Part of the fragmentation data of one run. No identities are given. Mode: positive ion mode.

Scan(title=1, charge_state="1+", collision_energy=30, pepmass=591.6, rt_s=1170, MZ=[220.8,301.5,220.8,301.5,220.8,133.3,89.3,220.8,61.2,91.9,289.1,483.8,315.2,215.0,78.0,128.4,155.4,74.7], ab=[100,29,28,19,17,17,16,15,15,15,15,14,14,13,13,13,13,13])

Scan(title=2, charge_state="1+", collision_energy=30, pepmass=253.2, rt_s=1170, MZ=[221.8,221.8,171.7,64.9,102.5,67.6,67.5,242.3,73.5,70.6,85.7,174.3,58.1,72.3,65.0,58.1,65.0], ab=[100,94,38,36,36,34,33,33,33,32,32,31,30,30,28,28,27])

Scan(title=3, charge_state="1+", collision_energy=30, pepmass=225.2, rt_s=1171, MZ=[220.9,214.5,65.1,80.4,82.6,115.2,92.3,190.3,50.7,62.2,55.7,56.8,53.5], ab=[100,13,13,12,12,12,12,11,11,10,10,10,10])

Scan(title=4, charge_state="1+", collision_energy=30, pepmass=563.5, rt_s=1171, MZ=[223.1,301.5,83.9,67.7,308.6,131.1,115.6,232.3,76.6,67.8,75.9,87.5,158.7,76.7,373.1,501.7,87.8,73.6], ab=[100,33,30,29,28,27,27,27,26,26,25,25,24,24,24,24,24,24])

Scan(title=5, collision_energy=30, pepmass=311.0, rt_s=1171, MZ=[223.1,301.5,284.2,287.0,73.8,60.8,274.7,197.4,141.1,71.2,105.2,218.1,54.0,127.9,50.5,66.3,84.5,68.4], ab=[100,35,32,32,31,31,31,31,31,30,30,29,29,28,28,28,28,28])

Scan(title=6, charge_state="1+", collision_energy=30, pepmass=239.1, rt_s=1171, MZ=[225.6,73.4,102.1,68.1,176.3,68.0,52.3,102.1,62.5,123.0,109.8,123.0,59.6,113.6,58.3], ab=[100,48,45,44,41,41,40,40,38,37,36,36,34,34,34])

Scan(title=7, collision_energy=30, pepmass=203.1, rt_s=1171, MZ=[102.3,56.1,62.8,133.9,95.9,51.9,77.2,107.6,65.5,54.4,158.2,135.6,62.5,50.1], ab=[100,94,90,90,89,88,84,84,83,80,79,78,74,69])

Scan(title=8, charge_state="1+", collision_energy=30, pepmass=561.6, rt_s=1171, MZ=[220.9,220.9,301.5,301.5,464.9,432.2,66.1,257.0,99.1,367.5,50.9,535.4,63.4,246.5,216.0,153.6,124.9,318.6], ab=[100,69,34,30,27,24,23,23,23,23,22,22,22,22,22,22,21,21])

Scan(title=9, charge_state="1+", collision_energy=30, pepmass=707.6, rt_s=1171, MZ=[224.9,224.8,610.0,301.5,279.4,178.1,310.9,68.1,453.7,83.6,102.1,369.6,162.3,195.0,199.0,92.8,379.9,59.7], ab=[100,71,62,61,59,55,54,53,52,50,50,49,46,45,44,44,44,40])

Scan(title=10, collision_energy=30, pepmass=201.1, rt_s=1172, MZ=[62.8,77.3,71.0,71.0,88.5,170.0,149.1,123.1,77.3,147.7,106.8,133.3,87.1,65.3,52.9,58.1,62.8,65.4], ab=[100,100,96,88,88,86,85,85,84,83,82,81,79,79,75,74,71,68])

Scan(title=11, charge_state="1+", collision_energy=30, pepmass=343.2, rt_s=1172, MZ=[222.7,222.7,301.5,66.0,103.1,78.0,63.5,108.5,63.4,51.7,68.7,309.5,149.1,74.6,108.8,301.6,183.4,63.0], ab=[100,73,43,40,38,38,37,35,34,33,33,33,32,32,32,31,31,31])

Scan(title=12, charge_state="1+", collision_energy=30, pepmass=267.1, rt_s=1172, MZ=[236.8,70.4,65.5,68.2,65.5,107.3,111.8,121.6,71.0,128.4,77.9,56.5,65.5], ab=[100,85,83,76,75,74,73,72,70,68,67,65,62])

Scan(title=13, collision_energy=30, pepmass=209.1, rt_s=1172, MZ=[92.7,77.2,126.6,65.3,70.9,173.6,62.9,147.7,202.8,159.3,74.0,62.8,58.5], ab=[100,99,99,98,98,97,97,95,95,94,89,87,81])

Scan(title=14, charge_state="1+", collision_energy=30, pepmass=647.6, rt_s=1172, MZ=[301.5,321.5,191.1,56.5,128.2,94.8,56.4,217.0,61.0,56.5,442.6,58.2,159.0,232.3,315.6,64.2,54.5,63.4], ab=[100,44,42,40,40,39,39,38,36,36,36,35,35,35,34,34,34,34])

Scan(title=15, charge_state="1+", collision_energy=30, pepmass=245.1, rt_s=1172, MZ=[222.6,65.6,64.9,62.8,119.6,128.0,74.2,94.9,71.1,80.9,119.7,56.9,80.7,68.2,92.9,119.6,73.5,70.9], ab=[100,31,26,26,25,24,24,24,24,23,23,22,22,22,22,21,21,20])

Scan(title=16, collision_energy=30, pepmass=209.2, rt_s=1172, MZ=[174.6,71.1,62.9,68.1,88.6,80.9,60.5,68.1,68.2,62.9,65.5,59.1,68.2,116.6,206.4,65.8], ab=[100,99,97,91,91,91,90,89,85,84,84,83,78,78,77,69])

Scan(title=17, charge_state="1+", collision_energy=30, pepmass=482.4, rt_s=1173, MZ=[301.5,468.5,164.1,467.1,62.9,189.5,83.0,60.0,96.9,156.6,181.9,65.2,62.7,91.0,328.4,68.1,69.2,97.4], ab=[100,43,43,41,41,40,40,39,37,37,37,37,37,37,37,37,36,36])

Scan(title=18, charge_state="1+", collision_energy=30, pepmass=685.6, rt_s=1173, MZ=[222.7,619.8,673.8,301.5,309.5,77.4,442.2,85.9,90.6,114.9,226.5,113.2,96.6,281.4,429.6,385.0,280.9,62.9], ab=[100,53,52,52,50,46,46,46,45,45,45,45,44,44,44,44,44,41])

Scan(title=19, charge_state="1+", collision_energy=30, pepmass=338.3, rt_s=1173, MZ=[221.6,301.5,102.3,71.0,74.1,92.1,77.4,68.2,68.2,68.1,113.7,130.9,73.9,65.2,63.0,74.1,94.4,154.3], ab=[100,29,20,19,19,19,18,17,17,17,17,17,16,15,15,15,15,15])

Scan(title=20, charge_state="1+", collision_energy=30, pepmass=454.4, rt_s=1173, MZ=[224.7,68.0,183.3,237.8,283.0,62.8,62.8,323.1,249.9,224.3,100.9,224.7,89.8,437.2,80.6,168.0,305.2,154.7], ab=[100,52,45,42,41,41,40,40,39,39,38,37,37,37,36,36,36,36])

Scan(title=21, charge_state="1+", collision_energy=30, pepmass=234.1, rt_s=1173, MZ=[225.4,62.8,67.9,65.4,115.3,187.0,62.6,77.2,72.3,52.2,51.0,52.3,176.2,110.9], ab=[100,56,55,48,47,46,46,46,45,44,43,42,40,40])

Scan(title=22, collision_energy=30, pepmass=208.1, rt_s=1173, MZ=[63.4,199.2,71.6,71.6,161.6,58.7,108.5,112.2,92.3,71.5,63.4,100.8,58.7,55.3,66.0,63.0,63.4,68.7], ab=[100,78,77,72,72,72,71,70,70,69,69,69,67,65,65,64,63,63])

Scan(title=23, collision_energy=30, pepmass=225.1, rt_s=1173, MZ=[76.7,65.3,54.0,65.4,113.1,132.8,56.8,59.2,80.3,81.7,78.9,108.7,200.6,60.4], ab=[100,100,97,96,92,89,89,88,86,85,85,82,81,80])

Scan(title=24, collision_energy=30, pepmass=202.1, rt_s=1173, MZ=[152.3,71.0,61.0,186.0,53.0,136.6,92.7,84.2,65.4,89.6,118.9,74.0,58.4], ab=[100,99,98,96,90,87,86,85,85,84,84,82,82])

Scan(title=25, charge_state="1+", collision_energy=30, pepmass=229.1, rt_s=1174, MZ=[224.8,71.6,58.7,219.6,103.2,63.4,66.0,68.7,96.3,94.1,74.7,161.2,56.5,99.2,61.9,69.9,92.9,63.4], ab=[100,86,69,67,66,65,64,64,63,61,60,59,58,57,57,56,54,53])

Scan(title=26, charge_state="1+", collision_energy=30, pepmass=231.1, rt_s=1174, MZ=[222.9,71.1,119.2,63.0,71.0,74.1,65.5,62.9,132.2,175.7,62.9,67.9,68.2,140.3,163.3,84.5,64.6], ab=[100,33,28,26,25,25,24,23,23,23,23,23,23,22,22,22,20])

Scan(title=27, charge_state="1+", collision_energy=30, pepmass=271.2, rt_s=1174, MZ=[65.5,62.2,74.4,60.4,80.3,182.6,62.8,79.9,80.9,141.3,148.8,120.9,65.4,55.7,65.5,77.6], ab=[100,85,80,80,78,75,75,75,74,73,73,69,69,67,66,65])

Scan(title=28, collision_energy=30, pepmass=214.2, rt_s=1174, MZ=[124.4,74.6,120.0,88.5,120.4,63.4,51.3,87.4,93.1,81.3,106.5,51.3,78.1,75.5,98.1,68.7,51.1], ab=[100,90,89,86,86,86,83,83,82,81,81,78,78,78,77,75,71])

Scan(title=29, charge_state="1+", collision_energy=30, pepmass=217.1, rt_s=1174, MZ=[200.9,65.5,72.4,52.2,65.4,65.5,126.3,56.9,131.9,123.0,67.9,65.5,149.9,182.1,190.3,129.9,56.3,53.4], ab=[100,99,95,89,86,84,82,80,79,78,78,77,76,76,75,73,67,65])

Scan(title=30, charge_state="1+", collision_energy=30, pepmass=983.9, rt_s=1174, MZ=[222.0,221.9,507.9,144.5,153.7,660.7,909.5,427.6,68.2,220.7,125.3,247.0,134.0,335.4,285.7,357.5,190.1,695.9], ab=[100,74,47,43,42,41,39,39,39,38,38,37,37,37,37,37,35,35])

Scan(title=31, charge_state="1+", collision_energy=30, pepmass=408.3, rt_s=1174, MZ=[223.3,62.9,68.1,84.5,244.0,177.9,83.5,185.7,314.6,123.0,206.5,141.4,58.9,58.2,274.4,65.5,167.6,152.5], ab=[100,44,44,42,42,40,40,39,39,39,38,38,38,38,36,36,35,35])

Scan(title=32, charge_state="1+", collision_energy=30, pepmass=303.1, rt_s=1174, MZ=[301.5,74.1,123.8,253.6,175.6,89.5,74.0,70.9,298.6,53.2,65.5,62.9,58.0,288.1,52.5,161.7,300.2,57.4], ab=[100,33,26,26,26,25,24,24,24,23,23,22,22,22,22,22,21,21])

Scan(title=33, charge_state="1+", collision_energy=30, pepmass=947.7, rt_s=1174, MZ=[301.5,77.9,102.1,71.6,288.0,68.6,116.5,65.9,272.6,673.1,361.1,451.5,139.1,921.0,197.8,346.0,301.5], ab=[100,32,32,32,31,30,30,30,30,29,29,29,29,28,26,26,25])

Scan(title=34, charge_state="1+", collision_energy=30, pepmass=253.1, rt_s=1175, MZ=[222.4,174.6,65.5,80.0,63.0,67.6,133.5,80.7,65.5,65.6], ab=[100,25,22,22,20,19,18,18,18,17])

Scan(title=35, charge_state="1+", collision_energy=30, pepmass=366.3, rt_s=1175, MZ=[225.2,68.1,241.8,175.9,90.7,228.4,230.6,309.5,239.2,93.6,98.2,63.3,77.0], ab=[100,52,42,41,40,40,39,39,39,39,38,36,35])

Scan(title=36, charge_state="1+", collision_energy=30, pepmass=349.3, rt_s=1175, MZ=[220.7,301.5,220.7,62.9,77.4,80.8,118.9,106.2,65.5,183.3,134.0,62.9,146.7,213.4,65.8,136.1,132.8,102.2], ab=[100,28,26,15,15,14,14,14,14,13,13,13,12,12,12,12,12,12])

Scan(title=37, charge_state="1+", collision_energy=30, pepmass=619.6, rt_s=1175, MZ=[220.7,220.7,301.5,68.8,220.7,63.5,529.2,399.1,542.7,66.0,63.5,301.5,329.7,103.9,63.6,139.4,291.5,103.2], ab=[100,99,53,30,26,26,26,24,24,24,24,23,23,23,23,22,22,22])

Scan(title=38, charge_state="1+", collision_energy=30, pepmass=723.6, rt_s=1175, MZ=[225.3,68.1,68.2,89.9,93.3,118.4,76.2,198.4,83.8,68.2,312.0,68.4,301.5,62.8,56.2,65.4,153.8,84.5], ab=[100,48,44,43,43,43,41,41,41,41,40,40,40,38,38,38,38,38])

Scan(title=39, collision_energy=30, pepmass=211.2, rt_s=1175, MZ=[68.2,68.2,65.2,58.1,62.9,157.1,62.8,102.1,100.2,112.4,159.5,51.1,66.9,65.5,62.9,74.0], ab=[100,94,87,85,84,81,80,75,75,75,74,73,72,71,70,69])

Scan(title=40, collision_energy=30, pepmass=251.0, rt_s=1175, MZ=[221.1,221.1,68.1,77.3,88.9,222.7,183.5,65.4,82.1,65.4,65.4,57.8,71.0,224.3,50.9,65.4,164.2,62.8], ab=[100,34,22,21,20,20,20,19,19,19,18,18,18,17,17,17,16,16])

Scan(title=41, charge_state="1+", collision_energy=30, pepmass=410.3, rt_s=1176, MZ=[223.2,62.9,77.4,71.1,65.5,65.4,179.1,124.8,68.1,241.4,77.3,86.1,301.5,186.4,329.4,80.8,58.5,110.5], ab=[100,31,31,31,30,29,28,27,27,26,25,25,25,24,23,23,22,22])

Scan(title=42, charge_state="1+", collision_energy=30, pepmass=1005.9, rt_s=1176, MZ=[220.8,301.5,102.1,141.6,309.5,97.5,72.4,105.1,276.7,75.3,127.9,132.3], ab=[100,32,15,14,13,13,12,12,11,11,11,11])

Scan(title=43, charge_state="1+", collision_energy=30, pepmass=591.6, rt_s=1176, MZ=[224.1,301.5,267.4,68.0,174.6,65.4,68.0,387.6,77.2,158.8,67.5,83.7,394.3,240.6,208.3,70.9,75.1,77.1], ab=[100,76,73,72,71,68,66,65,64,61,61,61,61,60,60,59,58,58])

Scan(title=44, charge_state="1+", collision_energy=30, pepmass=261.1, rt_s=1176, MZ=[224.0,224.1,61.0,99.5,56.4,149.3,175.3,162.4,140.4,165.0,55.9,163.4,237.5], ab=[100,51,46,43,43,42,42,40,40,39,39,37,37])

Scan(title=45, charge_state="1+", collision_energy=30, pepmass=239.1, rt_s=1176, MZ=[224.2,224.2,68.2,65.5,68.2,102.3,65.1,62.9,70.8,163.7,65.3,57.7,101.7,171.9,137.0,74.1,120.5,59.3], ab=[100,78,62,58,55,54,50,49,48,48,48,47,46,45,44,44,42,41])

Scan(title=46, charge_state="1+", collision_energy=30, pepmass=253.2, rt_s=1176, MZ=[223.1,74.0,70.9,146.2,185.4,65.4,183.7,51.5,201.5,84.6,58.2,61.6,87.2,77.3,65.4], ab=[100,34,32,29,28,27,26,26,25,24,23,23,22,22,20])

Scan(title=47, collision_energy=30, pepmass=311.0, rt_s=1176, MZ=[225.0,301.5,80.2,69.4,190.5,151.1,92.6,74.0,71.4,252.8,81.7,65.4,62.8,67.4], ab=[100,56,52,45,44,44,43,43,42,41,38,38,35,34])

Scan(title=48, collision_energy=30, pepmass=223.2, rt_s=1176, MZ=[68.0,65.3,52.7,65.3,80.6,66.9,91.1,129.1,155.0,70.8,73.9,65.3,61.8,60.4,160.0,57.2,58.2,65.2], ab=[100,98,88,88,88,87,85,83,83,83,83,82,82,81,80,76,75,75])

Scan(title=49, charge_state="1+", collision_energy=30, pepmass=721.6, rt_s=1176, MZ=[301.5,301.5,649.6,602.9,107.0,286.1,311.6,285.2,181.4,273.8,63.4,53.1,103.2,52.0,149.9,68.7,58.1,56.5], ab=[100,73,54,52,51,51,49,48,46,45,44,43,43,41,41,41,41,40])

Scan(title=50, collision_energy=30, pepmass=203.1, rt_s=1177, MZ=[102.1,68.3,147.4,74.0,175.6,122.6,55.8,71.0,71.0,89.3,135.2,160.8,74.6,65.5,134.6,68.2], ab=[100,88,85,85,80,77,76,76,76,75,75,73,73,73,72,71])

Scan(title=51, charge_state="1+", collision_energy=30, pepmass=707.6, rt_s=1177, MZ=[224.9,408.9,441.9,68.0,65.4,68.1,315.4,127.3,350.4,65.3,332.1,53.6,80.8,119.8,71.0,69.1,62.8,80.1], ab=[100,45,43,40,39,37,36,36,36,35,35,35,34,34,33,33,33,33])

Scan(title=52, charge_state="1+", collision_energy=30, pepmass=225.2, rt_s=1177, MZ=[221.7,71.1,123.0,216.5,182.0,70.9,58.3,71.1,84.4,62.9,149.9,151.4,149.6,102.7,61.9,65.8,60.7], ab=[100,21,20,20,19,19,19,19,18,18,18,18,17,17,16,16,15])

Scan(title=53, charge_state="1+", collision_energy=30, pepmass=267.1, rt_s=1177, MZ=[223.0,68.1,68.1,65.4,62.9,65.5,63.0,68.1,97.3,254.9,88.5,68.2,71.0,71.0,119.8,68.0,65.5,62.9], ab=[100,62,55,51,51,50,48,48,47,45,44,44,44,44,43,43,42,42])

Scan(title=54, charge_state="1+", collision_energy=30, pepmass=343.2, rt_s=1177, MZ=[225.7,68.1,259.1,133.1,307.8,138.1,65.3,160.0,72.8,85.7,62.8,102.7,62.8,198.0,72.0,51.4], ab=[100,59,55,54,53,53,50,50,49,49,49,48,47,47,46,44])

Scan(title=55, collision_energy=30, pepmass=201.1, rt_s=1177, MZ=[68.7,61.0,79.1,195.9,78.1,114.2,50.8,54.6,186.9,75.3,91.1,91.1,56.5,147.5,124.1,51.0,68.7,59.3], ab=[100,95,94,87,87,84,84,83,81,80,78,76,75,73,73,73,72,71])

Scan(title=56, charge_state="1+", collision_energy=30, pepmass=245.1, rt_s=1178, MZ=[62.9,62.9,125.5,55.2,59.7,63.4,83.3,76.7,62.8,204.6,68.0,65.4,54.0,108.0], ab=[100,96,85,81,79,78,78,75,73,73,71,70,68,64])

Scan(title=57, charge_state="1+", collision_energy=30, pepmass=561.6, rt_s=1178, MZ=[301.5,306.5,62.8,81.2,102.2,68.1,346.6,64.7,480.5,105.0,179.5,153.4,194.8,99.5,68.2,454.5,62.1,105.5], ab=[100,36,34,33,31,31,31,31,30,30,30,29,29,28,28,28,27,27])

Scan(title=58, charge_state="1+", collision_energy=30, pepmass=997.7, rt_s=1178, MZ=[224.3,73.9,384.7,301.5,351.6,106.2,176.4,99.4,217.2,146.1,91.6,84.6,84.6], ab=[100,66,57,56,55,52,52,51,50,50,48,47,46])

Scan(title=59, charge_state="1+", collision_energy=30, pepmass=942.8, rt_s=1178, MZ=[301.5,108.2,745.7,81.7,199.2,548.7,436.2,257.2,185.0,82.0,175.3,691.4,366.8,150.9,271.5,118.5,65.5], ab=[100,43,40,37,37,37,37,35,34,34,33,33,33,33,32,32,30])

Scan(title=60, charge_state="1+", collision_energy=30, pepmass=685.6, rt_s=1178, MZ=[222.6,68.2,68.2,562.0,361.8,577.2,65.5,95.7,325.2,676.2,123.4,320.7,309.9,68.3,80.8,81.5,354.1,192.2], ab=[100,33,29,28,28,28,27,27,27,26,26,26,26,25,25,24,24,24])

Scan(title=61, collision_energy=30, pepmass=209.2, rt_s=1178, MZ=[84.6,84.5,112.8,54.8,74.1,72.0,77.3,152.4,54.3,124.2,65.4,102.3,100.6], ab=[100,94,94,89,89,86,84,84,82,82,81,80,79])

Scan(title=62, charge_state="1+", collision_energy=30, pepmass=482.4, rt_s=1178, MZ=[221.4,221.3,301.5,115.3,71.7,66.0,301.5,114.4,93.7,79.2,227.6,344.9,324.8,139.1,157.3,61.1,147.5,136.9], ab=[100,59,35,32,31,31,28,27,26,26,25,25,25,25,25,24,24,24])

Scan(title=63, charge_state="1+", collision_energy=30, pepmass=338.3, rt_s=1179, MZ=[224.9,68.3,124.9,274.2,68.0,127.0,199.4,65.5,159.7,174.1,174.8,102.1,63.0,60.5,71.1,68.1,160.5,51.9], ab=[100,54,53,53,51,51,50,49,49,49,49,48,48,47,47,47,46,45])

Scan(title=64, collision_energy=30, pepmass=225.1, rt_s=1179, MZ=[225.4,65.4,68.1,65.4,65.4,53.1,108.7,62.9,60.5,144.8,100.0,215.8,74.0,100.5,119.6,206.6,124.1,57.5], ab=[100,62,58,54,49,48,46,45,45,44,43,43,43,43,42,40,40,39])

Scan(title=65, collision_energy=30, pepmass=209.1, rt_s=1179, MZ=[62.8,68.1,68.1,78.9,102.1,68.0,65.3,55.0,58.2,158.7,125.1,65.3,115.1,65.4,70.9,60.4,106.6], ab=[100,94,92,88,87,86,85,83,83,82,81,80,80,78,71,69,69])

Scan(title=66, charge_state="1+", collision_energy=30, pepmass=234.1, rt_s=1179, MZ=[224.7,136.1,68.7,143.0,113.2,206.9,119.0,66.0,151.5,98.1,63.4,93.1,119.3,96.1,63.0,58.8,103.0,69.1], ab=[100,58,57,57,56,55,53,53,52,50,49,48,48,48,48,48,47,46])

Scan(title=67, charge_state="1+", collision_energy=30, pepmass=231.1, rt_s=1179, MZ=[224.9,65.4,71.0,65.4,74.0,197.8,68.1,59.1,86.5,82.4,77.4,226.5,58.2,64.3,140.0,53.1,65.5,62.9], ab=[100,62,58,57,56,54,52,52,52,51,50,48,47,46,46,45,44,43])

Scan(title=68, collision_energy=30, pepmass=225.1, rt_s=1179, MZ=[68.1,141.9,159.3,140.3,59.9,134.0,97.1,62.7,80.7,125.9,53.9,62.8,65.3], ab=[100,93,92,85,82,81,79,79,75,74,70,70,65])

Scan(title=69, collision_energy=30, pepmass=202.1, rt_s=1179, MZ=[70.8,62.7,77.2,68.0,127.1,163.3,73.9,73.9,150.9,131.1,74.3,89.5,62.8,113.0,52.5,51.2,84.3,145.3], ab=[100,91,73,72,72,68,67,64,64,64,63,63,62,61,61,59,58,56])

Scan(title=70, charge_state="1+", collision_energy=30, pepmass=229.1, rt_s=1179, MZ=[224.8,224.8,68.6,65.9,103.2,137.4,219.3,51.7,203.6,136.9,75.8,63.4,84.6,75.5,188.4,63.4,78.4,60.9], ab=[100,53,45,44,43,42,42,40,39,38,38,38,37,37,37,36,36,35])

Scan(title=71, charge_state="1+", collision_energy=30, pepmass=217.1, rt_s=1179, MZ=[77.5,68.2,158.2,74.2,91.3,64.3,68.3,84.9,65.4,63.4,81.5,196.1,95.5,69.0,75.1,78.3,97.4,60.0], ab=[100,97,95,93,89,85,84,82,79,78,77,75,74,74,73,72,71,69])

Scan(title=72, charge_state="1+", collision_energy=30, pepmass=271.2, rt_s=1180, MZ=[222.9,222.9,62.8,74.1,63.2,214.8,60.4,65.3,245.2,127.3,95.3,62.0,62.9,82.4,94.8,67.6,65.4,84.9], ab=[100,45,31,29,28,28,28,27,27,27,27,26,26,25,25,25,24,23])

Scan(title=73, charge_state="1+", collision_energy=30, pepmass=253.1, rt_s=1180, MZ=[63.0,165.3,68.2,71.1,188.2,65.5,70.8,68.3,99.9,101.6,77.5,205.1,85.7], ab=[100,96,96,95,92,92,91,86,82,81,81,77,75])

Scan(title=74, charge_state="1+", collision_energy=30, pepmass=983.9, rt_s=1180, MZ=[221.9,301.5,334.1,583.2,175.0,84.9,143.3,173.7,68.1,697.8,80.0,209.3,157.1,430.1,131.8,74.1,76.1,359.9], ab=[100,32,25,24,22,22,22,22,21,21,21,20,20,19,19,19,19,19])

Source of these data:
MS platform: Thermo Q Exactive HF-X Orbitrap
Study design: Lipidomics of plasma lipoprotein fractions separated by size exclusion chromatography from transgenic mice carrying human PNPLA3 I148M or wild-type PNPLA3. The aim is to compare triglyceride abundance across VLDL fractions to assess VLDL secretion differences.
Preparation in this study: Plasma fractionated by FPLC (Superose 6); lipids extracted with MTBE/methanol/water with SPLASH internal standard; reversed-phase C30 LC-MS, Q Exactive HF-X, polarity switching, 200-1400 m/z.
Run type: pooled QC
Method: reversed phase C30, polarity switching
Sample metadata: sample source: Plasma VLDL Fraction; sec fraction: QC Pool
Data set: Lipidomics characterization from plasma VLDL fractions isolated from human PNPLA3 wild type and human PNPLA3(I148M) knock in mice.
